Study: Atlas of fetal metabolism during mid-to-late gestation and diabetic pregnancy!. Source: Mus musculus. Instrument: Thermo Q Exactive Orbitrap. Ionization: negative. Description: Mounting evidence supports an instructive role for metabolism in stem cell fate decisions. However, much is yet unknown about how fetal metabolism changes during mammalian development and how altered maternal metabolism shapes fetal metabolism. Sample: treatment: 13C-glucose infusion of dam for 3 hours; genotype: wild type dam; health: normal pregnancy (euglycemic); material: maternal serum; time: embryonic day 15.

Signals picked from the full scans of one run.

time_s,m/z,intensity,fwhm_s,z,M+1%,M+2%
642,192.9882,4.1e4,22,-,-,-
642,193.9553,4.0e4,16,-,-,-
642,89.0137,3.9e4,45,-,-,-
642,408.9969,3.8e4,13,-,-,-
642,182.9769,3.5e4,80,-,-,-
642,142.0493,3.2e4,148,-,-,-
642,402.1056,3.1e4,32,-,-,-
642,298.0017,2.9e4,19,-,-,-
642,154.9969,2.9e4,32,-,-,-
642,140.0701,2.8e4,256,-,-,-
642,94.9913,2.6e4,35,-,-,-
642,148.0317,2.3e4,13,-,-,-
642,422.0041,2.1e4,26,-,-,-
642,250.9853,2.1e4,25,-,-,-
642,450.9461,2.1e4,36,-,-,-
642,330.9514,1.6e4,32,-,-,-
642,600.1375,1.6e4,42,-,-,-
642,116.9055,1.6e4,179,-,-,-
645,190.9909,5.1e5,19,-,-,-
645,191.0906,3.2e5,16,-,-,-
645,372.9689,1.6e5,39,1,38,-
645,191.9530,1.5e5,22,-,-,-
645,115.0021,1.2e5,316,-,-,-
645,192.9556,1.0e5,22,-,-,-
645,189.1236,7.9e4,22,-,-,-
645,184.9509,4.1e4,35,-,-,-
645,156.1013,3.0e4,371,-,-,-
645,291.0318,2.8e4,22,-,-,-
645,250.1437,2.8e4,169,-,-,-
645,169.0106,2.4e4,36,-,-,-
645,503.0030,1.7e4,19,-,-,-
648,182.8955,1.0e5,32,-,-,-
648,371.9730,4.4e4,29,-,-,-
648,336.8669,2.1e4,54,-,-,-
651,131.0810,2.7e5,22,1,9,-
651,332.9495,3.8e4,29,-,-,-
651,314.8943,2.2e4,22,-,-,-
651,261.1486,1.8e4,198,-,-,-
654,310.9773,1.0e5,60,-,-,-
654,251.0405,3.5e4,16,-,-,-
654,216.0104,2.8e4,39,-,-,-
654,161.0918,2.2e4,26,-,-,-
654,94.9695,1.9e4,22,-,-,-
654,185.0802,1.8e4,307,-,-,-
658,215.0074,5.5e4,70,-,-,-
658,312.9839,2.2e4,29,-,-,-
658,424.0880,1.8e4,54,-,-,-
661,213.0003,2.7e5,70,-,-,-
661,214.0036,8.9e4,66,-,-,-
661,234.9824,8.6e4,57,-,-,-
661,228.9741,3.7e4,63,-,-,-
661,184.8949,3.3e4,33,-,-,-
661,399.0216,1.8e4,26,-,-,-
661,236.9892,1.7e4,51,-,-,-
664,505.0907,1.2e5,39,1,41,27
664,182.9557,9.7e4,26,-,-,-
664,187.1190,4.9e4,23,-,-,-
664,94.9914,4.6e4,23,-,-,-
664,291.0652,4.1e4,20,-,-,-
664,184.9512,3.7e4,170,-,-,-
664,311.9808,3.2e4,60,-,-,-
664,527.0722,3.2e4,33,1,44,-
668,389.0591,2.5e5,26,1,13,-
668,190.9878,1.5e5,20,-,-,-
668,191.0450,1.2e5,27,-,-,-
668,605.1538,1.1e5,20,1,22,-
668,291.0955,5.7e4,39,-,-,-
668,583.1715,5.4e4,20,-,-,-
668,433.0103,4.0e4,39,-,-,-
668,703.1274,3.5e4,23,-,-,-
668,502.1689,3.0e4,23,-,-,-
668,431.0144,2.7e4,26,-,-,-
668,607.1295,2.3e4,45,-,-,-
668,725.1081,2.1e4,13,-,-,-
668,187.0709,1.8e4,23,-,-,-
668,291.0143,1.6e4,16,-,-,-
671,411.0409,1.3e5,27,1,14,-
671,191.0112,7.9e4,17,-,-,-
671,290.9483,4.7e4,30,-,-,-
671,329.0381,4.6e4,27,-,-,-
671,627.1356,3.2e4,20,-,-,-
671,291.1416,2.8e4,26,-,-,-
671,524.1508,2.2e4,23,-,-,-
671,449.0248,2.0e4,26,-,-,-
671,473.0322,1.9e4,17,-,-,-
671,192.5118,1.7e4,13,-,-,-
671,273.0720,1.6e4,20,-,-,-
674,335.0460,1.4e5,27,1,11,-
674,386.0320,1.2e5,20,1,17,-
674,159.1123,1.1e5,23,-,-,-
674,433.0230,4.3e4,30,-,-,-
674,279.0717,4.2e4,27,-,-,-
674,182.9443,3.1e4,33,-,-,-
674,357.0279,3.0e4,27,-,-,-
674,351.0205,2.4e4,23,-,-,-
674,199.1048,2.4e4,31,-,-,-
674,243.0951,1.7e4,24,-,-,-
677,94.9913,4.3e4,13,-,-,-
677,162.8918,3.1e4,31,-,-,-
677,237.8698,2.3e4,27,-,-,-
677,156.8935,2.1e4,20,-,-,-
677,160.8910,1.9e4,27,-,-,-
677,242.8714,1.6e4,21,-,-,-
681,182.9544,1.1e5,100,-,-,-
681,240.8695,3.0e4,31,-,-,-
681,238.8689,2.4e4,24,-,-,-
681,234.8709,2.1e4,24,-,-,-
681,239.8701,1.8e4,13,-,-,-
681,159.8925,1.6e4,27,-,-,-
684,182.9558,1.2e5,24,-,-,-
684,248.0224,1.1e5,21,1,17,10
684,184.9528,3.1e4,37,-,-,-
684,204.0320,3.1e4,24,-,-,-
688,286.0120,2.9e4,34,-,-,-
688,238.8997,2.9e4,31,-,-,-
688,274.9753,2.2e4,47,-,-,-
688,134.9715,2.1e4,34,-,-,-
688,174.9163,2.1e4,28,-,-,-
688,254.9121,1.9e4,78,-,-,-
688,307.9939,1.6e4,14,-,-,-
691,118.9500,1.0e5,38,-,-,-
691,224.9144,6.3e4,28,-,-,-
691,158.9329,5.0e4,38,-,-,-
691,138.9399,3.9e4,38,-,-,-
691,332.9592,3.9e4,64,-,-,-
691,196.9274,3.6e4,34,-,-,-
691,180.9509,3.0e4,44,-,-,-
691,260.8913,2.0e4,21,-,-,-
691,224.9051,2.0e4,31,-,-,-
691,264.9072,2.0e4,24,-,-,-
691,238.9092,1.9e4,24,-,-,-
691,250.9564,1.6e4,51,-,-,-
691,240.8888,1.5e4,21,-,-,-
695,122.9660,1.9e5,38,-,-,-
695,158.9425,1.0e5,31,-,-,-
695,231.9909,1.0e5,31,-,-,-
695,188.9379,1.0e5,28,-,-,-
695,184.9664,9.4e4,58,-,-,-
695,298.9123,7.4e4,28,-,-,-
695,140.9766,6.5e4,35,-,-,-
695,136.9606,6.0e4,34,-,-,-
695,250.0356,5.6e4,41,-,-,-
695,166.9559,5.5e4,38,-,-,-
695,204.9118,5.2e4,28,-,-,-
695,228.9307,4.2e4,28,-,-,-
695,206.9486,3.7e4,31,-,-,-
695,250.9467,3.4e4,38,-,-,-
695,320.8941,3.3e4,24,-,-,-
695,235.9860,2.2e4,60,-,-,-
695,290.0281,2.1e4,24,-,-,-
695,244.9047,1.8e4,24,-,-,-
695,300.9016,1.8e4,21,-,-,-
695,272.0179,1.6e4,21,-,-,-
698,153.0653,7.8e4,28,-,-,-
698,328.9237,3.2e4,31,-,-,-
698,394.0763,2.0e4,25,-,-,-
698,297.9161,1.9e4,18,-,-,-
698,254.9181,1.6e4,28,-,-,-
698,280.9014,1.6e4,25,-,-,-
702,323.1447,3.1e4,28,-,-,-
702,135.0548,1.9e4,31,-,-,-
705,287.0378,7.4e4,41,-,-,-
705,184.9886,4.1e4,35,-,-,-
705,307.0279,2.0e4,31,-,-,-
705,455.1256,1.8e4,31,-,-,-
709,251.0614,1.4e5,34,-,-,-
709,182.9905,1.3e5,31,-,-,-
709,246.9907,1.3e5,24,-,-,-
709,182.8984,1.3e5,38,-,-,-
709,291.0541,6.7e4,41,-,-,-
709,267.0355,4.5e4,34,-,-,-
709,230.0748,2.0e4,21,-,-,-
709,329.0102,1.6e4,14,-,-,-
709,360.1092,1.6e4,24,-,-,-
712,154.0605,8.8e4,53,-,-,-
712,269.0722,8.3e4,34,-,-,-
712,385.0149,5.5e4,31,-,-,-
712,343.0330,4.1e4,37,-,-,-
712,601.2302,3.7e4,24,-,-,-
712,476.1438,3.4e4,31,-,-,-
712,447.0079,3.3e4,34,-,-,-
712,449.1184,3.3e4,27,-,-,-
712,305.0615,2.5e4,24,-,-,-
712,181.0576,2.3e4,27,-,-,-
712,445.0171,2.3e4,34,-,-,-
712,435.1217,2.2e4,27,-,-,-
712,145.1114,2.1e4,17,-,-,-
712,553.1006,2.0e4,24,-,-,-
712,351.0184,1.9e4,37,-,-,-
712,195.0498,1.7e4,126,-,-,-
712,314.9042,1.6e4,52,-,-,-
712,336.8862,1.5e4,35,-,-,-
712,185.1170,1.5e4,104,-,-,-
716,116.9270,4.5e5,83,-,-,-
716,237.1233,3.7e5,358,1,15,-
716,265.0466,3.4e5,24,1,6,6
716,229.0794,3.3e5,27,1,8,-
716,291.2028,2.9e5,21,1,13,-
716,169.0967,2.6e5,69,1,10,-
716,353.1768,2.2e5,24,1,14,-
716,243.0740,2.0e5,24,-,-,-
716,433.1442,1.7e5,24,1,12,-
716,146.0938,1.5e5,17,-,-,-
716,216.9176,1.2e5,31,-,-,-
716,481.2711,1.0e5,21,1,23,-
716,345.0583,9.8e4,27,-,-,-
716,216.9270,9.6e4,52,-,-,-
716,397.1664,9.1e4,24,1,13,-
716,419.1484,9.0e4,27,1,13,-
716,329.1583,8.9e4,21,-,-,-
716,308.0563,7.8e4,68,-,-,-
716,306.0754,7.3e4,66,-,-,-
716,334.1405,7.3e4,31,-,-,-
716,356.1847,7.3e4,24,-,-,-
716,281.0299,6.7e4,31,-,-,-
716,245.0535,5.7e4,31,-,-,-
716,385.0045,5.6e4,27,-,-,-
716,270.0069,5.6e4,24,-,-,-
716,117.9271,5.0e4,76,-,-,-
716,138.9860,4.6e4,134,-,-,-
716,427.0067,4.3e4,37,-,-,-
716,287.0285,4.1e4,37,-,-,-
716,521.2634,4.1e4,21,-,-,-
716,479.2758,3.8e4,20,-,-,-
716,327.0481,3.7e4,30,-,-,-
716,176.9346,3.7e4,87,-,-,-
716,455.1129,3.7e4,24,-,-,-
716,201.0633,3.5e4,27,-,-,-
716,413.1395,3.5e4,24,-,-,-
716,285.0919,3.4e4,17,-,-,-
716,425.0246,3.4e4,24,-,-,-
716,359.1058,3.2e4,34,-,-,-
716,497.2450,3.0e4,17,-,-,-
716,349.0297,2.9e4,34,-,-,-
716,281.0205,2.9e4,24,-,-,-
716,245.0224,2.8e4,24,-,-,-
716,369.1506,2.6e4,24,-,-,-
716,143.0810,2.6e4,30,-,-,-
716,524.9834,2.5e4,31,-,-,-
716,192.0929,2.3e4,53,-,-,-
716,95.0035,2.3e4,164,-,-,-
716,203.0555,2.3e4,17,-,-,-
716,191.9942,2.2e4,44,-,-,-
716,94.9696,2.1e4,60,-,-,-
716,196.8932,2.1e4,37,-,-,-
716,338.8855,2.0e4,55,-,-,-
716,344.0620,1.9e4,40,-,-,-
716,513.1450,1.9e4,14,-,-,-
716,381.2016,1.9e4,136,-,-,-
716,504.9842,1.8e4,20,-,-,-
716,524.2712,1.7e4,14,-,-,-
716,126.0545,1.7e4,335,-,-,-
716,325.1604,1.7e4,20,-,-,-
716,141.0654,1.6e4,24,-,-,-
716,587.2348,1.6e4,14,-,-,-
716,329.0367,1.5e4,17,-,-,-
719,319.0621,4.5e5,30,-,-,-
719,145.0766,2.1e5,14,-,-,-
719,145.0494,1.8e5,27,-,-,-
719,241.0850,1.5e5,27,-,-,-
719,182.9874,1.2e5,14,-,-,-
719,174.9455,1.0e5,81,-,-,-
719,423.0356,7.0e4,24,-,-,-
719,351.1816,6.1e4,27,-,-,-
719,433.1312,5.2e4,24,-,-,-
719,278.9195,4.9e4,51,-,-,-
719,320.0616,4.3e4,37,-,-,-
719,199.0683,4.0e4,31,-,-,-
719,118.0494,4.0e4,263,-,-,-
719,165.0628,3.8e4,27,-,-,-
719,356.8967,3.8e4,51,-,-,-
719,591.1221,3.7e4,20,-,-,-
719,145.1205,3.5e4,31,-,-,-
719,145.1060,2.8e4,17,-,-,-
719,270.9244,2.4e4,31,-,-,-
719,321.0585,2.3e4,30,-,-,-
719,615.0932,2.2e4,21,-,-,-
719,406.9865,2.1e4,21,-,-,-
719,198.9161,2.0e4,75,-,-,-
719,545.2471,1.8e4,14,-,-,-
719,336.8766,1.8e4,51,-,-,-
719,188.0916,1.8e4,107,-,-,-
719,428.9956,1.6e4,27,-,-,-
719,361.0817,1.6e4,27,-,-,-
719,397.0389,1.6e4,37,-,-,-
723,145.1424,1.9e5,27,-,-,-
723,145.0851,3.5e4,27,-,-,-
723,293.1749,3.4e4,329,-,-,-
723,115.9191,2.9e4,34,-,-,-
723,200.9409,2.8e4,271,-,-,-
723,238.1074,2.7e4,296,-,-,-
723,296.9204,2.4e4,30,-,-,-
723,457.0181,2.1e4,40,-,-,-
723,417.1531,2.0e4,27,-,-,-
723,367.0403,1.9e4,30,-,-,-
723,374.8975,1.7e4,34,-,-,-
723,595.0934,1.7e4,20,-,-,-
726,223.0867,4.0e4,66,-,-,-
726,381.0876,2.9e4,34,-,-,-
726,218.9431,2.1e4,44,-,-,-
726,190.9829,2.1e4,60,-,-,-
726,466.9991,1.6e4,34,-,-,-
726,191.0009,1.5e4,30,-,-,-
726,192.0907,1.5e4,26,-,-,-
729,191.0473,7.3e4,51,-,-,-
729,380.9041,2.6e4,127,-,-,-
729,145.1018,2.5e4,46,-,-,-
729,260.9089,2.2e4,55,-,-,-
729,301.0641,1.8e4,40,-,-,-
729,159.0649,1.5e4,304,-,-,-
732,272.9915,2.2e4,26,-,-,-
736,182.9873,1.1e5,23,-,-,-
736,184.9663,6.7e4,20,-,-,-
736,182.9404,2.3e4,32,-,-,-
736,191.9921,1.5e4,29,-,-,-
739,319.2085,5.9e4,26,-,-,-
739,293.0528,5.5e4,20,-,-,-
739,447.1541,2.7e4,36,-,-,-
739,387.1118,2.5e4,29,-,-,-
739,461.1496,2.3e4,32,-,-,-
739,357.1643,2.2e4,26,-,-,-
739,271.0712,1.8e4,16,-,-,-
739,391.0393,1.7e4,36,-,-,-
742,341.1904,2.9e5,32,1,15,-
742,173.1293,8.4e4,19,-,-,-
742,363.1725,8.0e4,36,-,-,-
742,173.0444,6.0e4,36,-,-,-
742,439.1672,2.7e4,32,-,-,-
742,173.1181,2.2e4,16,-,-,-
742,405.1666,1.9e4,23,-,-,-
742,309.0359,1.8e4,29,-,-,-
742,294.0653,1.7e4,26,-,-,-
745,271.0804,2.3e5,32,1,10,-
745,174.1005,1.7e5,26,1,12,-
745,543.3073,1.6e5,16,1,27,-
745,695.4368,1.3e5,16,1,40,-
745,667.4310,1.0e5,20,1,35,-
745,156.0763,9.2e4,23,-,-,-
745,373.0644,8.3e4,32,1,16,-
745,619.3024,8.1e4,16,1,32,-
745,717.4187,5.3e4,16,-,-,-
745,493.3194,5.2e4,20,1,24,-
745,583.3255,4.0e4,16,-,-,-
745,537.2832,3.5e4,23,-,-,-
745,176.1132,3.4e4,26,-,-,-
745,641.2845,3.2e4,19,-,-,-
745,191.0446,2.6e4,22,-,-,-
745,732.4124,2.0e4,13,-,-,-
745,372.0682,2.0e4,29,-,-,-
745,450.0451,1.9e4,22,-,-,-
745,529.1649,1.8e4,19,-,-,-
745,453.0301,1.8e4,32,-,-,-
745,547.1756,1.8e4,19,-,-,-
745,453.1782,1.6e4,16,-,-,-
748,391.1786,1.4e5,26,1,18,-
748,384.1908,1.3e5,32,1,16,-
748,445.1918,1.3e5,23,1,21,-
748,173.1270,1.2e5,13,-,-,-
748,257.0857,1.1e5,32,-,-,-
748,178.0584,1.1e5,36,1,11,-
748,173.1626,9.8e4,23,-,-,-
748,565.2893,7.6e4,19,1,32,-
748,467.1736,7.5e4,26,1,21,-
748,173.0951,7.4e4,26,-,-,-
748,385.1705,6.2e4,23,-,-,-
748,451.0415,5.8e4,39,-,-,-
748,558.3016,4.4e4,19,1,22,-
748,173.0705,3.6e4,13,-,-,-
748,489.1553,3.4e4,26,-,-,-
748,173.0928,3.1e4,23,-,-,-
748,251.0931,2.7e4,32,-,-,-
748,407.1514,2.7e4,22,-,-,-
748,186.1123,2.4e4,317,-,-,-
748,241.0011,2.4e4,23,-,-,-
748,580.2834,2.3e4,26,-,-,-
748,435.1680,1.9e4,19,-,-,-
748,221.1811,1.6e4,297,-,-,-
752,293.0622,1.8e5,42,-,-,-
752,235.0777,1.4e5,52,1,11,-
752,211.0589,7.7e4,39,-,-,-
752,355.0540,4.6e4,36,-,-,-
752,362.1466,3.9e4,49,-,-,-
752,182.9964,3.8e4,52,-,-,-
752,173.0743,3.0e4,26,-,-,-
752,475.1602,2.7e4,26,-,-,-
752,295.0415,2.6e4,56,-,-,-
752,485.0240,2.5e4,42,-,-,-
752,273.0598,2.0e4,36,-,-,-
755,194.9045,2.0e5,183,-,-,-
755,94.9914,1.1e5,74,-,-,-
755,279.0676,9.7e4,52,-,-,-
755,315.0441,4.1e4,62,-,-,-
755,377.0357,3.0e4,42,-,-,-
755,182.9267,2.3e4,36,-,-,-
755,251.0518,1.9e4,49,-,-,-
755,104.9985,1.7e4,193,-,-,-
755,395.0461,1.7e4,46,-,-,-
755,417.0284,1.5e4,26,-,-,-
758,301.0495,5.7e4,69,-,-,-
758,195.9043,2.9e4,186,-,-,-
